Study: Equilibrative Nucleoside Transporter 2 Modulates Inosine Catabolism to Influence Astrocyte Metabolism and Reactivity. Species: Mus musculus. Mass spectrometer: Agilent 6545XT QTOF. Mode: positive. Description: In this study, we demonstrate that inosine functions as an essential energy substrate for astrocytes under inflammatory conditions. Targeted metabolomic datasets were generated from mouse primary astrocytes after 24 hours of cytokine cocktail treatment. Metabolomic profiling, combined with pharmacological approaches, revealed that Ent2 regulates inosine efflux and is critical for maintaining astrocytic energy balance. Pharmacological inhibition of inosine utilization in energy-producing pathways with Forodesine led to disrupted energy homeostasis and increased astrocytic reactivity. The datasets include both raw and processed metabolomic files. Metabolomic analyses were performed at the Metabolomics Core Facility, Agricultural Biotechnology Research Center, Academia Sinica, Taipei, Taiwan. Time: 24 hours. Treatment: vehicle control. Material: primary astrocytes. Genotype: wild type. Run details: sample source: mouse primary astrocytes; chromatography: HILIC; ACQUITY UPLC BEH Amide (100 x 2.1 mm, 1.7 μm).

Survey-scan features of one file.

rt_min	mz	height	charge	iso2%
0.80	654.331	9.8e3	1	-
0.80	695.357	6.6e3	1	-
0.81	589.326	4.0e3	1	-
0.81	554.175	2.5e3	1	32
0.81	543.343	1.8e3	-	-
0.81	637.304	1.6e3	1	-
0.82	434.313	1.2e5	1	-
0.82	491.359	5.5e4	1	-
0.82	371.101	4.6e3	1	17
0.82	463.130	3.3e3	1	24
0.82	223.063	3.1e3	1	-
0.82	414.215	2.8e3	-	-
0.82	531.274	2.5e3	1	-
0.82	297.082	2.2e3	1	-
0.82	548.300	1.6e3	1	-
0.83	393.288	1.1e6	1	2
0.83	376.261	4.8e5	1	1
0.83	398.242	3.4e4	1	-
0.83	473.264	4.5e3	1	-
0.83	336.127	1.7e3	-	-
0.83	292.202	1.4e3	-	-
0.84	415.212	3.9e4	1	2
0.84	119.086	4.2e3	1	-
0.84	135.081	1.5e3	-	-
0.85	432.238	1.1e4	1	-
0.85	368.982	3.0e3	-	-
0.85	721.927	2.4e3	-	-
0.85	370.979	2.4e3	-	-
0.85	487.962	1.9e3	-	-
0.85	723.924	1.9e3	-	-
0.86	137.014	1.7e3	-	-
0.92	334.112	1.3e4	1	-
0.92	608.384	4.9e3	1	-
0.92	652.410	3.8e3	1	-
0.92	696.436	2.6e3	-	-
0.93	564.358	5.4e3	1	-
0.93	520.332	4.4e3	1	-
0.93	476.306	2.8e3	1	-
0.93	432.279	2.6e3	-	-
0.93	388.254	1.4e3	-	-
0.94	135.017	6.5e3	-	-
0.94	215.126	2.2e3	1	-
0.94	124.025	1.5e3	-	-
0.95	98.975	4.1e3	-	-
0.97	224.128	4.7e3	-	-
0.97	118.086	2.2e3	-	-
1.00	261.130	1.9e3	-	-
1.11	181.026	2.2e3	-	-
1.12	283.175	2.6e3	1	-
1.12	217.104	2.6e3	-	-
1.13	239.149	4.7e3	1	-
1.14	314.992	1.1e4	1	8
1.14	257.971	3.9e3	1	10
1.14	187.053	1.5e3	-	-
1.15	312.977	1.0e5	1	7
1.15	344.019	1.3e4	1	-
1.15	298.096	4.4e3	1	-
1.15	130.159	1.6e3	-	-
1.15	136.062	1.5e3	-	-
1.20	122.081	1.8e3	-	-
1.24	157.083	2.6e4	1	-
1.25	150.128	9.1e3	-	-
1.25	97.065	1.6e3	-	-
1.25	88.112	1.5e3	-	-
1.25	387.101	1.5e3	-	-
1.25	83.050	1.4e3	-	-
1.25	199.984	5.7e5	1	5
1.25	174.005	8.8e4	1	5
1.25	253.008	4.6e4	1	6
1.25	116.017	2.6e4	1	3
1.25	84.974	5.8e3	-	-
1.25	108.080	3.5e3	-	-
1.25	74.096	3.4e3	-	-
1.25	114.967	3.2e3	1	13
1.25	102.128	1.9e3	-	-
1.25	107.072	1.8e3	-	-
1.25	102.091	1.3e3	-	-
1.26	231.027	1.5e6	1	7
1.26	122.097	4.0e5	1	-
1.26	156.139	1.6e5	1	-
1.26	116.107	5.0e4	1	-
1.26	142.123	4.2e4	1	-
1.26	142.962	4.0e4	1	6
1.26	136.112	3.9e4	1	-
1.26	58.065	1.9e4	-	-
1.26	116.983	1.4e4	-	-
1.26	386.156	4.9e3	1	8
1.26	121.089	4.8e3	-	-
1.26	268.981	3.3e3	-	-
1.26	154.123	2.0e3	-	-
1.26	372.140	1.8e3	1	-
1.26	152.107	1.8e3	-	-
1.26	79.054	1.4e3	-	-
1.27	192.160	1.8e4	1	2
1.27	164.144	3.9e3	1	-
1.27	180.175	2.1e3	1	-
1.27	100.076	2.1e3	-	-
1.27	106.066	2.1e3	-	-
1.27	162.127	2.1e3	-	-
1.27	120.081	1.7e3	-	-
1.27	81.070	1.7e3	-	-
1.27	148.112	1.6e3	-	-
1.27	178.158	1.3e3	-	-
1.28	138.091	4.6e4	1	-
1.28	198.149	3.0e3	-	-
1.28	98.097	2.8e3	-	-
1.28	119.086	2.3e3	-	-
1.28	170.117	2.2e3	-	-
1.28	91.054	2.0e3	-	-
1.28	124.076	1.6e3	-	-
1.28	70.029	1.4e3	-	-
1.29	334.113	1.2e5	1	2
1.29	111.091	1.4e4	1	-
1.29	77.039	3.3e3	-	-
1.29	281.161	2.7e3	-	-
1.29	139.123	2.7e3	-	-
1.29	196.169	2.3e3	-	-
1.29	244.264	1.7e3	-	-
1.29	304.299	1.5e3	-	-
1.29	277.105	1.4e3	-	-
1.30	312.978	1.2e6	1	16
1.30	344.020	4.0e5	1	-
1.30	346.034	1.2e5	1	5
1.30	239.149	1.1e5	1	-
1.30	564.359	9.5e4	1	2
1.30	366.002	9.0e4	1	-
1.30	520.333	8.5e4	1	2
1.30	608.386	7.7e4	1	2
1.30	195.123	6.4e4	-	-
1.30	476.307	6.3e4	1	-
1.30	652.412	6.3e4	1	3
1.30	283.175	5.8e4	1	-
1.30	257.971	4.8e4	1	8
1.30	432.280	4.7e4	1	-
1.30	696.438	4.3e4	1	3
1.30	388.254	3.8e4	1	-
1.30	123.055	3.6e4	1	-
1.30	89.060	3.3e4	-	-
1.30	368.016	3.2e4	1	8
1.30	344.228	3.1e4	1	-
1.30	229.010	2.9e4	1	6
1.30	217.104	2.4e4	1	-
1.30	740.463	1.8e4	1	-
1.30	133.086	1.7e4	-	-
1.30	187.053	1.5e4	-	-
1.30	327.201	1.5e4	1	-
1.30	261.130	1.5e4	1	-
1.30	300.201	1.4e4	1	-
1.30	83.060	1.2e4	-	-
1.30	143.082	1.1e4	1	-
1.30	157.097	1.1e4	-	-
1.30	202.180	9.7e3	1	-
1.30	316.988	9.3e3	1	-
1.30	784.489	9.1e3	1	-
1.30	315.976	8.9e3	-	-
1.30	461.134	8.3e3	1	11
1.30	151.096	8.0e3	-	-
1.30	286.997	7.9e3	1	-
1.30	404.087	7.8e3	1	8
1.30	97.076	7.6e3	-	-
1.30	305.157	6.0e3	-	-
1.30	177.112	5.2e3	-	-
1.30	312.047	4.9e3	-	-
1.30	461.043	4.8e3	1	17
1.30	381.974	4.4e3	1	-
1.30	371.228	4.3e3	-	-
1.30	59.061	3.6e3	-	-
1.30	459.119	3.3e3	-	-
1.30	423.275	3.2e3	2	-
1.30	828.514	3.1e3	-	-
1.30	80.050	2.9e3	-	-
1.30	147.988	2.7e3	-	-
1.30	367.132	2.7e3	-	-
1.30	401.262	2.6e3	2	-
1.30	213.033	2.6e3	-	-
1.30	115.056	2.3e3	-	-
1.30	289.013	2.3e3	-	-
1.30	445.288	2.3e3	2	-
1.30	383.989	2.3e3	-	-
1.30	415.255	2.2e3	-	-
1.30	283.950	2.0e3	-	-
1.30	297.101	1.9e3	-	-
1.30	226.929	1.9e3	-	-
1.30	112.051	1.8e3	-	-
1.30	171.149	1.8e3	-	-
1.30	370.735	1.8e3	-	-
1.30	230.074	1.8e3	-	-
1.30	349.183	1.7e3	-	-
1.30	379.249	1.7e3	2	-
1.30	392.749	1.6e3	2	-
1.30	467.301	1.6e3	-	-
1.30	159.082	1.5e3	-	-
1.30	99.055	1.4e3	-	-
1.30	336.974	1.3e3	-	-
1.30	298.097	1.9e5	1	2
1.30	136.062	3.6e4	1	-
1.30	125.071	3.0e4	1	-
1.30	173.078	1.1e4	1	-
1.30	402.072	1.1e4	1	-
1.30	108.044	2.6e3	-	-
